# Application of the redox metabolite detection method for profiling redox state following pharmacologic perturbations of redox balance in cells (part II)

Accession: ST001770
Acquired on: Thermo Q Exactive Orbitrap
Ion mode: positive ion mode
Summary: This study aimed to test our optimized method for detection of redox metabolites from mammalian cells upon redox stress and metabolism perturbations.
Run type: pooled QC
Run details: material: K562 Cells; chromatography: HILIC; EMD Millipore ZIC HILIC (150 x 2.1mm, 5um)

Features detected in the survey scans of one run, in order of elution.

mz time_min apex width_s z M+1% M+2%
358.295 1.52 6.8e4 15 - - -
300.169 1.52 6.4e4 20 - - -
149.117 1.52 5.7e4 17 - - -
226.159 1.52 5.7e4 17 - - -
201.160 1.52 5.4e4 28 - - -
415.211 1.52 5.1e4 20 - - -
170.129 1.52 5.0e4 9 - - -
187.180 1.52 4.8e4 20 - - -
250.188 1.52 4.8e4 11 - - -
736.542 1.52 4.4e4 13 - - -
384.310 1.52 4.2e4 9 - - -
429.279 1.56 6.2e4 13 - - -
74.098 1.59 1.4e5 24 - - -
796.581 1.67 1.7e5 9 - - -
89.617 1.67 1.4e5 9 - - -
82.954 1.67 1.4e5 11 - - -
89.618 1.67 1.4e5 9 - - -
223.063 1.67 1.2e5 11 - - -
87.621 1.67 1.1e5 9 - - -
87.175 1.70 1.5e5 11 - - -
89.841 1.70 1.4e5 9 - - -
190.145 1.70 1.4e5 11 - - -
336.325 1.70 1.4e5 15 - - -
82.731 1.70 1.0e5 11 - - -
775.637 1.74 1.4e5 13 - - -
81.618 1.74 1.4e5 13 - - -
78.615 1.74 1.3e5 9 - - -
78.614 1.74 1.1e5 11 - - -
87.734 1.74 1.0e5 9 - - -
198.128 1.77 1.5e5 134 - - -
432.387 1.77 9.0e4 15 - - -
369.351 1.81 1.3e5 22 - - -
438.298 1.85 1.2e5 13 - - -
356.352 1.85 8.1e4 11 - - -
308.207 1.85 5.2e4 9 - - -
482.324 1.88 1.6e5 19 - - -
273.253 1.88 1.4e5 22 - - -
163.075 1.88 1.4e5 13 - - -
513.356 1.88 1.3e5 26 - - -
194.997 1.88 1.2e5 134 - - -
